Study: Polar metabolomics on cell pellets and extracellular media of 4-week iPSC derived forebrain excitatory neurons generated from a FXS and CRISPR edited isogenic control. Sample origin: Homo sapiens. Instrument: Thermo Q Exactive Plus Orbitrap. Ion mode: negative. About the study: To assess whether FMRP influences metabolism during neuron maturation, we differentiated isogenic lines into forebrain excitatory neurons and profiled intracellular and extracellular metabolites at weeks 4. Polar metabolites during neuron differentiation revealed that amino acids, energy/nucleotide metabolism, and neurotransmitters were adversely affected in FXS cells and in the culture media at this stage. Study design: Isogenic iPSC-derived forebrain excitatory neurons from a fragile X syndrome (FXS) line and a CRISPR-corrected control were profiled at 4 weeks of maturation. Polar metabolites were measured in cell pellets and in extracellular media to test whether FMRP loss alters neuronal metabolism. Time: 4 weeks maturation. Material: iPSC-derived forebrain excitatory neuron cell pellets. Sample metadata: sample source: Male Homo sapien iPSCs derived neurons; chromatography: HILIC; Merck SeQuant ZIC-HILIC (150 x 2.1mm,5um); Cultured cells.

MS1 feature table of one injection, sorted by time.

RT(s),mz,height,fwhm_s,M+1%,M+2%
458,118.040,4.8e5,7,-,-
458,300.002,2.1e5,16,-,-
458,222.024,1.9e5,16,-,-
459,322.095,1.0e6,8,10,2
459,131.035,8.4e5,6,-,-
459,134.035,8.2e5,7,-,-
459,148.051,7.8e5,7,-,-
459,130.040,6.8e5,7,-,-
459,171.067,6.6e5,6,-,-
459,157.051,6.6e5,7,-,-
459,136.051,6.4e5,6,-,-
459,244.099,6.4e5,9,-,-
459,121.051,6.2e5,7,-,-
459,163.062,5.9e5,7,-,-
459,101.023,5.9e5,125,-,-
459,300.130,5.4e5,14,10,-
459,133.051,5.2e5,7,-,-
459,107.024,4.4e5,7,-,-
459,189.077,4.2e5,7,-,-
459,147.067,3.9e5,6,-,-
459,186.078,3.8e5,6,-,-
459,125.035,3.5e5,7,-,-
459,144.056,3.2e5,6,-,-
459,172.062,3.1e5,6,-,-
459,146.071,3.1e5,7,-,-
459,149.046,3.1e5,6,-,-
459,198.078,3.0e5,6,-,-
459,299.025,2.8e5,12,-,-
459,177.077,2.6e5,6,-,-
459,146.035,2.6e5,6,-,-
459,177.040,2.5e5,13,-,-
459,140.983,2.4e5,10,-,-
459,214.073,2.3e5,4,-,-
459,160.051,2.2e5,6,-,-
459,96.055,2.0e5,6,-,-
459,123.019,2.0e5,6,-,-
459,135.055,1.9e5,7,-,-
459,293.029,1.8e5,7,-,-
459,193.065,1.8e5,9,-,-
459,210.078,1.8e5,4,-,-
459,183.067,1.6e5,6,-,-
459,318.013,1.4e5,12,-,-
459,292.017,3.7e5,13,4,3
459,321.099,2.7e5,8,-,-
460,91.029,1.1e6,7,-,-
460,112.050,8.5e5,6,-,-
460,165.040,7.4e5,14,-,-
460,92.024,7.2e5,7,-,-
460,122.035,7.0e5,7,-,-
460,105.045,4.6e5,7,-,-
460,82.040,4.3e5,9,-,-
460,119.047,4.1e5,13,-,-
460,90.008,4.0e5,7,-,-
460,150.066,3.8e5,7,-,-
460,110.035,3.7e5,7,-,-
460,306.101,2.8e5,13,-,-
460,96.976,2.6e5,68,-,-
460,138.066,2.6e5,6,-,-
460,75.027,2.1e5,11,-,-
460,188.020,2.0e5,11,-,-
460,281.025,2.0e5,7,-,-
460,127.050,1.6e5,10,-,-
460,108.056,1.6e5,6,-,-
462,375.154,6.6e5,10,17,4
462,298.114,1.1e6,20,12,-
462,271.103,8.5e5,9,-,-
463,87.007,4.5e5,11,-,-
463,292.068,4.2e5,10,11,-
463,122.063,2.6e5,13,-,-
463,95.933,2.3e5,14,-,-
463,118.057,1.4e5,16,-,-
465,310.078,6.5e5,12,14,-
465,397.088,2.1e5,13,8,13
466,76.969,8.9e5,104,-,-
466,78.958,3.3e5,6,-,-
468,283.114,1.0e6,11,10,-
468,75.007,5.9e5,21,-,-
468,91.029,4.4e5,6,-,-
468,307.114,2.7e5,10,-,-
469,117.018,8.9e5,18,-,-
469,122.035,2.0e5,13,-,-
469,152.995,1.8e5,17,-,-
470,93.033,5.0e5,84,-,-
470,145.050,1.8e5,6,-,-
472,302.101,2.4e5,17,-,-
472,110.071,2.2e5,24,-,-
473,226.048,3.9e5,17,-,-
473,325.126,2.3e5,11,17,-
473,337.089,1.7e5,10,-,-
473,92.046,1.7e5,13,-,-
473,411.166,1.5e5,12,18,-
475,402.165,9.9e5,9,-,-
475,145.054,4.7e5,6,-,-
475,131.045,2.5e5,7,-,-
475,322.114,2.3e5,13,8,-
475,261.064,1.6e5,10,-,-
475,472.179,1.5e5,12,-,-
476,132.056,1.1e6,6,-,-
476,145.051,7.7e5,6,-,-
476,131.034,6.4e5,7,-,-
476,90.008,5.1e5,6,-,-
476,365.116,4.8e5,10,-,-
476,136.051,4.1e5,14,-,-
476,93.045,3.6e5,23,-,-
476,158.045,3.5e5,24,-,-
476,157.051,3.0e5,6,-,-
476,319.079,2.7e5,11,17,-
476,155.058,2.1e5,21,-,-
476,145.117,1.6e5,6,-,-
477,174.016,3.5e5,17,-,-
477,231.099,3.2e5,27,-,-
477,291.131,2.5e5,14,15,-
477,113.023,2.5e5,58,-,-
477,253.057,2.2e5,16,-,-
478,381.111,4.4e5,9,9,-
479,313.113,7.9e5,20,14,-
479,99.044,7.2e5,18,-,-
479,144.066,4.9e5,34,-,-
479,218.067,2.3e5,33,-,-
479,365.052,2.0e5,32,-,-
479,319.027,1.7e5,11,-,-
479,277.059,1.4e5,8,25,-
480,91.029,5.6e5,4,-,-
480,160.081,4.2e5,21,-,-
480,125.006,1.5e5,10,-,-
481,292.059,4.0e5,10,9,2
481,346.056,3.6e5,27,-,-
482,121.028,9.4e5,31,-,-
482,80.964,8.1e5,33,-,-
482,276.064,7.6e5,16,9,-
482,101.071,4.1e5,18,-,-
482,79.956,3.2e5,13,-,-
482,130.040,2.8e5,6,-,-
482,271.004,2.7e5,8,-,-
482,145.074,2.4e5,6,-,-
482,145.005,1.8e5,16,-,-
482,185.154,1.4e5,58,-,-
482,126.055,1.3e5,43,-,-
482,117.055,1.3e5,57,-,-
483,165.018,1.1e6,21,12,-
483,146.058,7.2e5,18,-,-
483,167.043,5.1e5,21,-,-
483,239.014,1.4e5,12,-,-
485,450.129,1.2e6,11,19,3
485,157.122,7.4e5,48,-,-
485,496.179,3.1e5,11,-,-
485,377.086,3.0e5,11,-,-
485,84.044,1.7e5,20,-,-
485,110.007,1.7e5,17,-,-
485,431.092,1.9e5,13,10,18
486,136.051,1.1e6,6,-,-
486,133.051,1.0e6,6,-,-
486,90.008,1.0e6,6,-,-
486,163.062,1.0e6,6,-,-
486,159.067,8.9e5,6,-,-
486,150.066,8.7e5,6,-,-
486,92.024,8.6e5,7,-,-
486,175.062,8.5e5,6,-,-
486,114.018,7.2e5,7,-,-
486,186.078,7.0e5,6,-,-
486,93.008,6.9e5,6,-,-
486,124.051,6.9e5,6,-,-
486,162.066,6.8e5,6,-,-
486,144.056,6.4e5,6,-,-
486,189.078,6.4e5,6,-,-
486,187.062,5.9e5,6,18,-
486,119.024,5.8e5,6,-,-
486,116.024,5.8e5,6,-,-
486,160.051,5.8e5,6,-,-
486,137.035,5.7e5,9,-,-
486,173.046,5.4e5,6,-,-
486,149.046,5.2e5,6,-,-
486,172.062,5.2e5,6,-,-
486,146.035,5.1e5,6,-,-
486,198.078,5.1e5,6,-,-
486,133.040,5.0e5,6,-,-
486,108.019,4.8e5,6,-,-
486,173.082,4.1e5,6,-,-
486,177.077,4.0e5,6,-,-
486,158.046,3.8e5,6,-,-
486,146.071,3.8e5,6,-,-
486,216.089,3.7e5,6,-,-
486,123.019,3.5e5,6,-,-
486,138.066,3.4e5,6,-,-
486,166.061,3.3e5,6,-,-
486,185.082,3.2e5,6,-,-
486,135.055,3.2e5,6,-,-
486,108.056,3.1e5,10,-,-
486,190.073,3.1e5,6,-,-
486,191.056,3.1e5,6,-,-
486,228.089,3.1e5,4,-,-
486,170.045,3.0e5,31,-,-
486,184.062,3.0e5,6,-,-
486,200.057,2.9e5,6,-,-
486,225.089,2.9e5,3,-,-
486,152.046,2.9e5,6,-,-
486,138.030,2.7e5,6,-,-
486,183.067,2.7e5,4,-,-
486,134.071,2.7e5,6,-,-
486,541.058,2.6e5,17,26,-
486,96.055,2.6e5,6,-,-
486,200.094,2.6e5,6,-,-
486,161.082,2.4e5,6,-,-
486,237.090,2.2e5,3,-,-
486,205.073,2.1e5,6,-,-
486,230.105,2.0e5,3,-,-
486,164.082,1.9e5,6,-,-
486,140.046,1.9e5,7,-,-
486,241.084,1.8e5,4,-,-
486,190.060,1.8e5,14,-,-
486,191.093,1.8e5,6,-,-
486,226.073,1.6e5,4,-,-
486,239.105,1.5e5,4,-,-
486,255.100,1.5e5,4,-,-
486,203.057,1.5e5,6,-,-
486,243.100,1.5e5,4,-,-
486,229.084,1.4e5,4,-,-
486,242.104,1.4e5,4,-,-
486,261.073,1.3e5,17,-,-
487,145.056,5.1e5,6,-,-
487,663.106,3.6e5,14,23,-
487,404.105,2.3e5,10,-,-
489,488.163,6.6e5,9,19,-
490,314.097,2.5e5,11,12,-
492,104.034,5.1e5,6,-,-
492,328.059,1.7e5,26,-,-
492,516.158,2.4e5,10,19,6
493,174.023,3.1e5,9,-,-
493,174.062,1.6e5,7,-,-
494,159.067,1.2e6,6,-,-
494,124.051,1.2e6,6,-,-
494,82.040,1.1e6,6,-,-
494,150.066,1.1e6,6,-,-
494,123.055,1.1e6,7,-,-
494,171.067,1.1e6,7,-,-
494,90.008,1.1e6,6,-,-
494,108.019,1.1e6,6,-,-
494,95.024,1.0e6,6,-,-
494,110.035,9.7e5,6,-,-
494,175.062,9.5e5,6,-,-
494,93.008,9.0e5,6,-,-
494,186.078,8.9e5,6,-,-
494,147.066,8.8e5,6,-,-
494,125.035,8.6e5,6,-,-
494,189.078,8.2e5,6,-,-
494,99.044,7.7e5,7,-,-
494,99.019,7.4e5,6,-,-
494,162.066,7.4e5,6,-,-
494,149.046,7.3e5,6,-,-
494,86.023,7.3e5,6,-,-
494,97.039,6.7e5,6,-,-
494,187.062,6.4e5,6,-,-
494,138.066,6.4e5,6,-,-
494,111.019,6.3e5,6,-,-
494,111.055,6.3e5,6,-,-
494,113.034,6.3e5,23,-,-
494,202.073,6.0e5,6,-,-
494,177.077,5.5e5,6,-,-
494,146.035,5.5e5,6,-,-
494,160.051,5.5e5,6,-,-
494,172.062,5.2e5,7,-,-
494,173.046,5.1e5,6,-,-
494,146.071,4.9e5,7,-,-
494,173.083,4.9e5,6,-,-
494,184.062,4.8e5,6,-,-
494,152.046,4.7e5,6,-,-
494,198.078,4.6e5,7,-,-
494,135.055,4.3e5,6,-,-
494,108.056,4.1e5,6,-,-
494,119.024,4.1e5,7,-,-
494,134.071,4.1e5,6,-,-
494,123.019,4.0e5,6,-,-
494,133.040,3.9e5,6,-,-
494,135.030,3.6e5,6,-,-
494,228.089,3.6e5,3,-,-
494,139.050,3.5e5,7,-,-
494,96.008,3.5e5,6,-,-
494,161.082,3.4e5,6,-,-
494,140.046,3.2e5,6,-,-
494,213.089,2.9e5,7,-,-
494,94.029,2.9e5,7,-,-
494,225.089,2.9e5,4,-,-
494,204.089,2.8e5,6,-,-
494,191.093,2.7e5,4,-,-
494,193.072,2.7e5,7,-,-
494,98.035,2.5e5,6,-,-
494,151.050,2.5e5,6,-,-
494,212.094,2.3e5,7,-,-
494,174.077,2.3e5,6,-,-
494,237.089,2.2e5,3,-,-
494,243.100,2.2e5,4,-,-
494,143.034,2.0e5,10,-,-
494,328.128,1.9e5,13,-,-
494,255.100,1.8e5,4,-,-
494,158.072,1.8e5,6,-,-
494,119.060,1.8e5,7,-,-
494,230.105,1.7e5,4,-,-
494,227.105,1.7e5,4,-,-
494,213.078,1.6e5,6,-,-
494,169.051,1.6e5,6,-,-
494,232.084,1.6e5,4,-,-
494,229.084,1.6e5,4,-,-
494,224.094,1.6e5,4,-,-
494,226.073,1.5e5,4,-,-
494,267.100,1.5e5,4,-,-
494,115.050,1.5e5,14,-,-
494,241.084,1.5e5,4,-,-
494,240.089,1.4e5,4,-,-
494,126.019,1.3e5,7,-,-
496,112.039,1.1e6,11,7,-
497,134.046,3.3e5,37,-,-
497,231.062,2.4e5,27,-,-
499,99.044,7.6e5,6,-,-
500,133.065,1.6e5,24,-,-
502,95.979,4.5e5,100,-,-
502,272.089,1.8e5,19,-,-
503,131.035,6.7e5,6,-,-
503,122.035,5.5e5,10,-,-
503,143.107,4.3e5,185,-,-
503,315.081,3.6e5,15,17,-
503,187.062,2.3e5,6,-,-
503,202.073,2.2e5,7,-,-
503,343.076,2.1e5,23,-,-
503,146.071,2.0e5,6,-,-
503,172.062,1.9e5,7,-,-
503,135.055,1.6e5,6,-,-
503,216.089,1.5e5,7,-,-
504,174.027,5.6e5,8,-,-
504,84.008,4.4e5,366,-,-
504,148.050,4.1e5,10,-,-
504,72.008,2.4e5,6,-,-
504,93.008,2.3e5,6,-,-
504,116.024,2.0e5,6,-,-
504,133.040,1.6e5,7,-,-
506,75.007,5.3e5,90,-,-
507,174.113,6.9e5,16,-,-
507,152.001,3.1e5,24,-,-
509,116.045,4.4e5,14,-,-
509,168.027,3.9e5,23,-,-
509,89.042,3.3e5,24,-,-
509,174.015,2.4e5,18,-,-
511,173.965,7.2e5,14,-,-
511,304.115,4.3e5,16,-,-
511,103.058,3.4e5,24,-,-
513,118.040,1.1e6,6,-,-
513,121.051,1.0e6,6,-,-
513,157.051,1.0e6,6,-,-
513,133.051,1.0e6,6,-,-
513,150.066,9.8e5,6,-,-
513,171.067,9.5e5,6,-,-
513,105.045,9.4e5,6,-,-
513,159.067,8.9e5,6,-,-
513,124.050,8.5e5,6,-,-
513,186.078,8.5e5,4,-,-
513,147.067,7.1e5,4,-,-
513,175.062,7.1e5,6,-,-
513,90.008,6.9e5,6,-,-
513,162.066,6.8e5,4,-,-
513,93.008,5.9e5,6,-,-
513,329.112,5.6e5,12,14,1
513,174.022,5.5e5,7,-,-
513,198.078,5.3e5,6,-,-
513,189.078,5.2e5,6,-,-
513,184.062,4.9e5,4,-,-
513,144.056,4.9e5,6,-,-
513,125.035,4.7e5,6,-,-
513,177.077,4.4e5,4,-,-
513,111.019,4.2e5,4,-,-
513,134.071,4.1e5,6,-,-
513,151.062,4.0e5,17,-,-
513,133.040,3.6e5,4,-,-
513,96.008,3.5e5,6,-,-
513,72.008,3.2e5,11,-,-
513,96.055,3.1e5,4,-,-
513,147.042,3.0e5,21,-,-
513,98.035,3.0e5,14,-,-
513,225.089,2.8e5,4,-,-
513,228.089,2.6e5,4,-,-
513,185.082,2.5e5,8,-,-
513,71.012,2.4e5,14,-,-
513,237.089,2.2e5,4,-,-
513,116.024,2.2e5,6,-,-
513,157.033,2.2e5,21,-,-
513,230.105,2.0e5,4,-,-
513,226.073,1.5e5,4,-,-
513,230.068,1.5e5,4,-,-
513,255.100,1.5e5,4,-,-
513,232.084,1.4e5,4,-,-
513,241.084,1.4e5,4,-,-
513,251.105,1.4e5,4,-,-
514,299.113,1.5e5,12,-,-
516,183.061,7.0e5,16,-,-
516,287.102,2.5e5,13,4,-
516,357.107,2.2e5,10,-,-
516,397.115,2.8e5,13,9,2
517,280.036,5.9e5,12,10,-
517,196.022,2.3e5,21,-,-
517,371.071,2.1e5,27,-,-
519,152.011,9.9e5,16,-,-
519,95.960,9.9e5,17,-,-
